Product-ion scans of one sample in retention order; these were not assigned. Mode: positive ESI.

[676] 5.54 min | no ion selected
m=431.315;h=11.4
m=432.187;h=100.0
m=458.510;h=21.1
m=460.362;h=18.6
m=469.500;h=7.9
m=470.330;h=7.6
m=471.417;h=7.8
m=472.305;h=12.5
m=486.336;h=39.7
m=487.492;h=11.5
m=488.388;h=16.4
m=489.383;h=10.8
m=493.189;h=20.4
m=508.238;h=21.1
m=514.356;h=15.2
m=531.341;h=10.6
m=532.216;h=40.3
m=533.265;h=19.3
m=536.583;h=7.8
m=538.406;h=7.0
m=543.745;h=7.3
m=549.055;h=7.6

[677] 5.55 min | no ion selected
m=432.174;h=100.0
m=433.184;h=15.5
m=444.304;h=35.4
m=447.501;h=10.6
m=458.534;h=14.0
m=460.399;h=15.7
m=469.341;h=6.5
m=472.279;h=15.9
m=486.312;h=38.8
m=487.262;h=9.1
m=488.282;h=33.1
m=489.273;h=8.1
m=507.147;h=7.3
m=508.314;h=37.7
m=509.377;h=7.8
m=514.346;h=13.2
m=532.282;h=93.3
m=533.145;h=20.3
m=535.410;h=8.0
m=536.285;h=21.0
m=537.280;h=9.4
m=568.863;h=15.3

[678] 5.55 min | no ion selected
m=432.329;h=75.9
m=444.135;h=11.6
m=460.164;h=14.1
m=461.444;h=15.3
m=470.285;h=23.2
m=472.154;h=17.6
m=473.380;h=12.3
m=486.192;h=85.0
m=487.342;h=21.7
m=488.315;h=40.5
m=489.422;h=10.0
m=507.428;h=11.4
m=508.316;h=40.6
m=509.139;h=19.0
m=510.115;h=9.3
m=515.392;h=9.1
m=531.323;h=10.6
m=532.175;h=100.0
m=533.312;h=22.0
m=535.351;h=8.9
m=536.142;h=17.9
m=537.110;h=20.9

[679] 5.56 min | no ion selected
m=408.169;h=10.6
m=431.147;h=18.2
m=432.219;h=100.0
m=433.005;h=31.4
m=444.310;h=24.2
m=460.230;h=30.0
m=470.376;h=25.0
m=472.153;h=34.0
m=475.835;h=13.4
m=486.249;h=53.7
m=487.225;h=37.0
m=488.213;h=74.3
m=502.355;h=13.1
m=503.420;h=10.9
m=508.333;h=94.2
m=509.434;h=26.5
m=514.206;h=17.2
m=532.236;h=71.4
m=536.323;h=23.0
m=537.281;h=18.4
m=549.095;h=11.0
m=575.335;h=14.9

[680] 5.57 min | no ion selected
m=432.264;h=79.8
m=433.113;h=18.5
m=444.232;h=21.4
m=460.268;h=44.1
m=462.418;h=10.0
m=470.462;h=11.1
m=472.347;h=20.2
m=473.268;h=10.5
m=478.407;h=11.7
m=486.305;h=54.5
m=487.610;h=14.2
m=488.222;h=56.3
m=489.329;h=11.1
m=508.252;h=44.0
m=512.333;h=8.5
m=517.083;h=10.2
m=532.227;h=100.0
m=533.289;h=33.9
m=536.291;h=49.2
m=537.464;h=8.7
m=579.005;h=8.4
m=585.506;h=9.5

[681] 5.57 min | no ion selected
m=432.142;h=100.0
m=433.386;h=38.5
m=444.247;h=38.7
m=458.271;h=23.3
m=460.442;h=11.0
m=461.164;h=31.3
m=470.282;h=26.8
m=486.162;h=56.3
m=488.303;h=71.6
m=502.362;h=28.1
m=508.263;h=44.7
m=509.023;h=19.3
m=510.286;h=22.8
m=511.085;h=11.5
m=514.138;h=19.1
m=524.300;h=14.1
m=532.225;h=58.8
m=533.298;h=25.4
m=534.409;h=11.0
m=536.044;h=29.5
m=541.131;h=11.9
m=568.001;h=10.9

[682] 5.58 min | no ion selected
m=405.817;h=9.9
m=406.490;h=10.3
m=432.210;h=82.6
m=433.105;h=20.8
m=434.141;h=11.6
m=458.269;h=14.1
m=460.226;h=27.8
m=470.359;h=23.1
m=472.274;h=23.7
m=486.268;h=100.0
m=487.369;h=13.5
m=488.041;h=33.2
m=488.553;h=27.0
m=508.280;h=63.6
m=509.496;h=35.1
m=514.391;h=21.4
m=531.276;h=18.1
m=532.333;h=92.7
m=533.303;h=58.3
m=534.185;h=10.0
m=536.339;h=30.3
m=552.042;h=20.5

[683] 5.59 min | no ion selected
m=432.213;h=100.0
m=433.371;h=15.0
m=443.972;h=5.5
m=448.111;h=11.2
m=459.455;h=7.1
m=460.401;h=8.4
m=470.315;h=13.2
m=486.269;h=33.8
m=487.258;h=15.4
m=488.243;h=41.4
m=489.392;h=8.1
m=507.325;h=7.6
m=508.275;h=23.7
m=514.688;h=11.1
m=515.497;h=7.8
m=531.312;h=20.1
m=532.242;h=39.6
m=533.355;h=9.8
m=534.310;h=9.4
m=536.319;h=15.2
m=558.592;h=8.6
m=594.917;h=7.7

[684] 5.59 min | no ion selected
m=431.226;h=8.5
m=432.244;h=83.9
m=433.231;h=11.1
m=444.325;h=24.6
m=446.040;h=6.9
m=458.033;h=16.6
m=460.210;h=10.7
m=471.533;h=8.6
m=472.394;h=17.3
m=486.312;h=46.1
m=487.313;h=9.4
m=488.321;h=50.2
m=508.280;h=30.0
m=509.324;h=7.1
m=510.332;h=8.0
m=514.307;h=14.3
m=531.240;h=22.8
m=532.241;h=100.0
m=532.970;h=12.2
m=533.476;h=9.5
m=536.208;h=18.3
m=537.075;h=11.6

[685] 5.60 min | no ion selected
m=431.314;h=10.0
m=432.146;h=92.0
m=444.276;h=17.2
m=458.165;h=7.1
m=460.426;h=16.3
m=472.344;h=20.9
m=473.198;h=17.0
m=485.289;h=7.0
m=486.381;h=57.8
m=487.250;h=11.8
m=488.261;h=33.9
m=507.208;h=12.9
m=508.278;h=28.3
m=509.447;h=8.8
m=514.399;h=7.7
m=531.265;h=10.6
m=532.233;h=100.0
m=533.060;h=15.6
m=533.743;h=7.1
m=536.316;h=22.3
m=578.336;h=10.3
m=585.917;h=7.1

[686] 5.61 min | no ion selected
m=432.104;h=72.4
m=433.246;h=17.2
m=434.168;h=18.3
m=444.185;h=8.6
m=457.559;h=8.3
m=458.233;h=9.7
m=460.189;h=9.0
m=466.229;h=12.2
m=470.396;h=18.5
m=472.201;h=12.1
m=473.170;h=12.7
m=476.085;h=8.6
m=485.348;h=15.6
m=486.215;h=34.6
m=487.343;h=14.6
m=488.305;h=33.3
m=489.151;h=9.4
m=508.336;h=37.0
m=514.355;h=37.4
m=532.242;h=100.0
m=533.464;h=9.5
m=536.377;h=13.5

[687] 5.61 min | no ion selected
m=414.417;h=13.1
m=432.261;h=93.2
m=433.219;h=29.1
m=448.391;h=10.9
m=460.145;h=36.3
m=467.418;h=16.1
m=470.252;h=18.3
m=472.276;h=18.2
m=486.307;h=56.4
m=487.222;h=32.8
m=488.053;h=25.8
m=488.632;h=20.9
m=489.396;h=13.1
m=502.417;h=22.6
m=504.555;h=19.2
m=508.242;h=69.5
m=509.265;h=39.9
m=510.506;h=10.3
m=532.264;h=100.0
m=533.259;h=24.8
m=536.555;h=20.8
m=596.251;h=16.7

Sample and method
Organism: Mus musculus
Instrument: TSQ Altis
Study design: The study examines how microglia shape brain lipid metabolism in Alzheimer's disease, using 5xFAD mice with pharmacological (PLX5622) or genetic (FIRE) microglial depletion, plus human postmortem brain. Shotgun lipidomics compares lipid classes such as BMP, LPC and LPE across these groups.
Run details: treatment: control diet (OpenStandard Diet); material: cerebrum (brain); chromatography: None (Direct infusion); sample source: Cerebrum
Data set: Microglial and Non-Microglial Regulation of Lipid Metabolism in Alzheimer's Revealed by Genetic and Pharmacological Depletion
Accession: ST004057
